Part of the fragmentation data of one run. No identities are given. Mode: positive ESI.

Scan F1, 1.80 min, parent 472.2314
# MZ | Rel. Int.
160.0864 | 42
178.0968 | 290
179.1024 | 42
184.1058 | 81
185.1103 | 47
196.1082 | 1000
197.1124 | 68

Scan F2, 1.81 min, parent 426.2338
# MZ | Rel. Int.
99.0461 | 1000
139.0368 | 462
145.0690 | 474
167.1116 | 515
173.0899 | 661
207.0539 | 702
233.0760 | 579
393.2094 | 491

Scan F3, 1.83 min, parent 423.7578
# MZ | Rel. Int.
99.0439 | 588
146.0842 | 802
195.0658 | 508
207.0577 | 556
251.0806 | 802
303.1477 | 690
321.1267 | 701
331.2187 | 775
339.2222 | 1000
360.1682 | 594
391.1786 | 658
393.2171 | 946
419.2355 | 658
422.1565 | 631

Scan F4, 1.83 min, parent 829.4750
# MZ | Rel. Int.
516.6639 | 716
584.3107 | 627
622.0332 | 627
644.0122 | 1000
747.0223 | 642

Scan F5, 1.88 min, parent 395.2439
# MZ | Rel. Int.
126.0943 | 54
137.0590 | 65
146.0574 | 56
196.1104 | 47
198.0917 | 46
210.0690 | 48
212.1057 | 80
233.0852 | 46
237.0536 | 49
272.1291 | 1000
273.1314 | 52
325.1464 | 54
337.2022 | 59
351.1808 | 47

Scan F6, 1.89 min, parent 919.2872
# MZ | Rel. Int.
145.0270 | 52
167.0343 | 165
177.0546 | 541
178.0590 | 54
245.0811 | 70
291.0887 | 218
303.0502 | 1000
304.0562 | 171

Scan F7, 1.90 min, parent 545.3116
# MZ | Rel. Int.
133.0672 | 382
145.0369 | 305
195.1187 | 440
217.1070 | 356
238.0406 | 396
261.1354 | 469
305.1507 | 309
349.1829 | 353
393.2099 | 727
477.2386 | 323
479.2326 | 462
494.0035 | 327
542.2753 | 1000
542.7745 | 695

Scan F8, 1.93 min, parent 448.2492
# MZ | Rel. Int.
125.0819 | 497
128.0772 | 519
331.1643 | 470
346.1640 | 486
349.1895 | 677
393.2079 | 841
394.2150 | 655
395.1546 | 541
401.1954 | 492
419.2215 | 1000
435.2147 | 601
445.2207 | 513
446.2150 | 459
446.3225 | 699

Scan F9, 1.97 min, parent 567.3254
# MZ | Rel. Int.
161.1331 | 833
255.2126 | 393
349.1795 | 505
393.2150 | 1000
437.2333 | 635
457.2054 | 687
526.7613 | 843
535.7650 | 732
536.2565 | 685
536.7574 | 391
564.2895 | 885
564.7963 | 823
565.2578 | 391
565.2965 | 744

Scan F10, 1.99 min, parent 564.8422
# MZ | Rel. Int.
89.0597 | 703
93.0720 | 481
121.0666 | 690
133.0841 | 496
147.1184 | 468
161.1334 | 934
163.0541 | 481
177.1125 | 430
305.1596 | 794
437.2401 | 781
490.3588 | 708
527.2661 | 506
535.7584 | 1000
536.2656 | 878

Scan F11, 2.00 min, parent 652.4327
# MZ | Rel. Int.
156.1035 | 91
161.1342 | 136
255.2115 | 433
256.2121 | 79
435.2697 | 241
545.3436 | 183
546.3502 | 124
574.3740 | 265
575.3663 | 87
592.3837 | 1000
593.3889 | 413
594.3788 | 94
634.3976 | 185
635.3994 | 77

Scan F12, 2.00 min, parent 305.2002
# MZ | Rel. Int.
95.0875 | 84
108.0809 | 124
110.0978 | 53
120.0809 | 141
124.0759 | 101
138.0897 | 75
162.0923 | 107
166.0866 | 109
172.1110 | 58
180.1030 | 1000
217.1710 | 68
231.1213 | 54
244.1121 | 131
245.1663 | 133

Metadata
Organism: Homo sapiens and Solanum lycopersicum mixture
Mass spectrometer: maXis
Study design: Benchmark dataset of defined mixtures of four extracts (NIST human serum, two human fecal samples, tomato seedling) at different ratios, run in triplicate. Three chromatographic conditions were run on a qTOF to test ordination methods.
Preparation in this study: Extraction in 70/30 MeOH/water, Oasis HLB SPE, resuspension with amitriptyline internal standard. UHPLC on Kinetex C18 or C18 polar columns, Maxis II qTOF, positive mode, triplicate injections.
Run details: material: mixture of human serum (NIST SRM 1950), human fecal extracts and tomato seedling extract; serum percent: 0; extract: 70/30 methanol/water, SPE Oasis HLB
Dataset: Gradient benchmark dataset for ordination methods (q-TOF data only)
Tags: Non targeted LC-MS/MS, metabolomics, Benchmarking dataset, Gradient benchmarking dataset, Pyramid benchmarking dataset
